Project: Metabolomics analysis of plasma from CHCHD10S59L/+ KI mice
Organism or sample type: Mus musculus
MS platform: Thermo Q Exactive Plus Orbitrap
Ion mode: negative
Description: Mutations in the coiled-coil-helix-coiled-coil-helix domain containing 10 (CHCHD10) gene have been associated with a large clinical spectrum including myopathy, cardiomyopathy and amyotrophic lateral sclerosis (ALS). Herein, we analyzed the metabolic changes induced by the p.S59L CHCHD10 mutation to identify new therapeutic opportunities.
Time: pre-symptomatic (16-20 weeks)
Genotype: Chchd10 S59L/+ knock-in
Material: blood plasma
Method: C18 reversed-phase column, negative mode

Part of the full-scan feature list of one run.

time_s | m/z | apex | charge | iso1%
643 | 212.979 | 1.8e7 | 1 | 5
643 | 143.070 | 2.3e6 | - | -
644 | 173.118 | 1.4e6 | 1 | 12
645 | 283.156 | 1.4e6 | 1 | 16
646 | 215.129 | 5.2e7 | 1 | 12
646 | 237.111 | 1.0e7 | 1 | 12
646 | 305.099 | 2.3e6 | 1 | 14
650 | 321.044 | 9.4e6 | 1 | 17
652 | 199.134 | 1.8e6 | 1 | 13
655 | 227.129 | 3.2e6 | 1 | 14
655 | 383.256 | 3.1e6 | 1 | 21
656 | 109.985 | 3.1e6 | - | -
656 | 391.213 | 2.4e6 | 1 | 22
657 | 156.139 | 6.9e6 | - | -
657 | 311.123 | 3.8e6 | 1 | 13
657 | 509.260 | 2.1e6 | 1 | 25
657 | 343.061 | 1.6e6 | 1 | 17
657 | 243.135 | 1.3e6 | 1 | 17
657 | 224.126 | 1.3e6 | - | -
657 | 199.145 | 2.0e7 | 1 | 11
657 | 297.171 | 1.5e6 | 1 | 18
657 | 242.176 | 7.7e7 | 1 | 14
658 | 310.164 | 7.8e6 | 1 | 16
658 | 378.152 | 1.5e6 | 1 | 18
658 | 379.110 | 1.5e6 | - | -
659 | 201.022 | 4.3e7 | - | -
659 | 269.011 | 1.8e6 | 1 | 10
660 | 202.026 | 3.7e6 | 1 | 10
660 | 203.018 | 1.9e6 | 1 | 9
660 | 265.148 | 9.2e6 | - | -
661 | 211.134 | 1.3e6 | 1 | 15
662 | 253.145 | 1.5e6 | 1 | 20
662 | 301.166 | 2.7e6 | 1 | 19
663 | 229.144 | 1.9e6 | 1 | 15
663 | 324.219 | 2.9e6 | 1 | 18
667 | 223.134 | 1.9e6 | 1 | 13
669 | 229.144 | 1.5e7 | 1 | 13
669 | 251.127 | 3.3e6 | 1 | 13
670 | 301.166 | 2.5e6 | 1 | 16
670 | 327.218 | 2.3e6 | - | -
671 | 329.234 | 1.0e7 | 1 | 19
671 | 397.221 | 1.7e6 | 1 | 22
673 | 187.133 | 2.3e6 | 1 | 11
674 | 397.271 | 4.0e6 | 1 | 22
675 | 420.251 | 7.4e6 | 1 | 25
675 | 374.245 | 2.8e6 | 1 | 21
675 | 506.197 | 1.6e6 | 1 | 33
676 | 311.187 | 1.4e6 | 1 | 19
677 | 215.165 | 3.9e6 | 1 | 16
679 | 239.129 | 5.7e6 | 1 | 14
680 | 195.139 | 1.5e6 | 1 | 13
681 | 337.164 | 3.1e6 | 1 | 17
682 | 315.182 | 1.4e7 | 1 | 17
682 | 236.105 | 7.6e6 | - | -
682 | 429.151 | 3.3e6 | 1 | 21
682 | 293.176 | 7.6e7 | 1 | 19
682 | 361.164 | 1.2e7 | 1 | 19
682 | 221.154 | 4.6e6 | 1 | 14
682 | 220.146 | 2.1e6 | 1 | 12
686 | 224.165 | 2.0e6 | 1 | 18
686 | 596.322 | 3.5e6 | 1 | 30
687 | 594.306 | 3.1e6 | 1 | 29
688 | 341.245 | 1.9e6 | 1 | 19
688 | 194.082 | 3.3e6 | 1 | 11
690 | 243.160 | 1.7e7 | 1 | 14
690 | 265.143 | 3.2e6 | 1 | 14
690 | 325.203 | 1.9e6 | 1 | 18
692 | 356.245 | 2.8e6 | - | -
694 | 399.203 | 1.4e6 | 1 | 23
696 | 270.208 | 2.4e6 | 1 | 17
697 | 453.287 | 4.0e6 | 1 | 28
697 | 213.149 | 2.0e6 | 1 | 13
698 | 329.198 | 1.8e6 | 1 | 20
699 | 451.271 | 2.6e6 | 1 | 27
699 | 425.303 | 2.0e6 | 1 | 26
699 | 327.218 | 1.6e6 | 1 | 21
703 | 316.250 | 1.3e6 | 1 | 19
705 | 431.184 | 2.2e7 | 1 | 23
705 | 499.172 | 1.4e6 | 1 | 23
705 | 421.156 | 1.3e6 | 1 | 21
705 | 425.303 | 2.4e6 | 1 | 28
705 | 329.198 | 1.7e6 | 1 | 15
706 | 343.213 | 2.1e6 | 1 | 19
707 | 257.176 | 5.9e6 | 1 | 15
707 | 279.158 | 1.4e6 | 1 | 17
708 | 387.287 | 5.4e6 | 1 | 22
708 | 360.276 | 1.4e6 | 1 | 22
712 | 358.261 | 2.9e6 | 1 | 21
713 | 309.208 | 3.4e6 | 1 | 19
713 | 287.223 | 3.3e6 | 1 | 17
713 | 578.311 | 2.3e6 | 1 | 31
714 | 343.213 | 8.2e6 | 1 | 20
714 | 365.195 | 2.0e6 | 1 | 17
714 | 243.197 | 3.3e6 | 1 | 16
716 | 580.327 | 3.3e6 | 1 | 29
717 | 215.165 | 2.3e6 | 1 | 17
717 | 360.276 | 2.2e6 | 1 | 22
718 | 358.261 | 3.2e6 | 1 | 21
719 | 233.155 | 2.3e6 | 1 | 16
720 | 311.223 | 1.3e7 | 1 | 18
720 | 379.211 | 2.6e6 | 1 | 19
720 | 239.165 | 4.1e6 | 1 | 15
721 | 357.229 | 2.1e6 | 1 | 22
721 | 309.208 | 1.4e7 | 1 | 18
721 | 287.223 | 3.8e6 | 1 | 17
721 | 377.195 | 2.1e6 | 1 | 19
724 | 283.192 | 1.4e6 | 1 | 17
724 | 313.239 | 1.3e6 | 1 | 19
725 | 271.192 | 4.2e6 | 1 | 16
727 | 604.327 | 1.2e6 | 1 | 35
728 | 277.145 | 1.6e6 | 1 | 18
729 | 453.287 | 2.5e6 | 1 | 28
729 | 407.281 | 4.1e6 | 1 | 26
729 | 475.268 | 1.4e6 | 1 | 32
731 | 315.254 | 3.0e6 | 1 | 21
732 | 309.208 | 2.1e6 | 1 | 17
736 | 342.265 | 1.9e6 | 1 | 21
738 | 335.223 | 1.8e6 | 1 | 21
739 | 310.932 | 1.8e6 | - | -
739 | 297.153 | 1.5e6 | - | -
742 | 512.269 | 5.2e6 | 1 | 30
743 | 241.181 | 5.0e6 | 1 | 17
743 | 315.254 | 2.7e6 | 1 | 21
743 | 342.265 | 1.4e6 | 1 | 22
744 | 285.208 | 4.2e6 | 1 | 17
744 | 377.270 | 2.8e6 | 1 | 28
744 | 269.213 | 1.7e6 | - | -
745 | 307.190 | 1.2e6 | 1 | 19
747 | 317.213 | 6.4e6 | 1 | 22
748 | 250.145 | 1.3e6 | 1 | 16
750 | 415.318 | 2.1e6 | 1 | 24
750 | 271.228 | 2.8e6 | 1 | 17
750 | 371.244 | 3.4e6 | 1 | 23
753 | 514.285 | 4.3e7 | 1 | 30
753 | 582.273 | 6.4e6 | 1 | 29
753 | 650.260 | 2.0e6 | 1 | 31
753 | 309.175 | 1.4e7 | - | -
753 | 377.162 | 1.5e6 | 1 | 22
754 | 310.178 | 2.2e6 | 1 | 11
754 | 295.228 | 1.4e7 | 1 | 18
754 | 363.216 | 2.2e6 | 1 | 22
758 | 293.213 | 8.0e6 | 1 | 18
758 | 529.281 | 1.7e6 | 1 | 32
760 | 174.955 | 1.2e7 | - | -
760 | 512.269 | 5.6e6 | 1 | 28
760 | 242.944 | 3.3e6 | - | -
760 | 236.096 | 2.8e6 | 1 | 12
760 | 378.919 | 1.8e6 | - | -
760 | 498.290 | 1.3e6 | - | -
760 | 243.197 | 1.9e6 | 1 | 17
761 | 311.223 | 2.1e6 | 1 | 20
761 | 271.228 | 1.4e6 | 1 | 19
764 | 299.223 | 1.5e6 | 1 | 18
766 | 343.228 | 1.0e7 | 1 | 23
766 | 411.216 | 1.5e6 | 1 | 25
766 | 319.228 | 6.6e7 | 1 | 21
766 | 387.216 | 1.0e7 | 1 | 22
766 | 455.204 | 3.3e6 | 1 | 23
766 | 523.191 | 1.3e6 | 1 | 26
768 | 391.286 | 3.7e6 | 1 | 25
768 | 437.291 | 1.4e6 | 1 | 27
769 | 512.300 | 1.8e6 | 1 | 26
772 | 297.244 | 3.8e6 | 1 | 19
772 | 297.186 | 2.9e6 | 1 | 21
774 | 295.228 | 5.5e6 | 1 | 19
775 | 264.128 | 1.8e6 | 1 | 13
776 | 321.244 | 1.8e6 | 1 | 22
777 | 586.316 | 2.7e6 | 1 | 32
777 | 180.972 | 2.1e6 | - | -
778 | 562.316 | 1.7e6 | 1 | 35
781 | 316.948 | 2.6e6 | - | -
781 | 248.961 | 3.6e6 | - | -
781 | 384.936 | 1.4e6 | - | -
784 | 538.316 | 9.4e6 | 1 | 26
784 | 606.304 | 1.7e6 | 1 | 29
784 | 257.212 | 1.2e6 | 1 | 17
784 | 354.204 | 1.3e6 | - | -
785 | 353.201 | 7.6e6 | - | -
785 | 313.239 | 2.5e6 | 1 | 21
786 | 117.918 | 1.2e6 | - | -
786 | 160.976 | 1.2e6 | - | -
788 | 632.319 | 2.0e6 | 1 | 33
789 | 564.331 | 1.2e7 | 1 | 30
790 | 399.276 | 1.4e6 | 1 | 27
790 | 269.213 | 1.4e6 | 1 | 16
792 | 299.260 | 1.6e6 | - | -
792 | 117.918 | 1.3e6 | - | -
792 | 524.279 | 1.3e6 | 1 | 31
795 | 545.277 | 3.0e6 | 1 | 32
795 | 498.290 | 2.4e6 | - | -
797 | 397.227 | 2.9e6 | - | -
797 | 186.113 | 1.7e6 | 1 | 9
797 | 117.918 | 1.4e6 | - | -
797 | 680.319 | 1.9e6 | - | -
798 | 612.331 | 1.8e7 | 1 | 33
798 | 656.319 | 2.6e6 | 1 | 35
799 | 223.181 | 1.3e6 | - | -
799 | 588.331 | 2.5e7 | 1 | 32
800 | 504.310 | 1.5e6 | 1 | 30
800 | 564.331 | 8.8e7 | 1 | 31
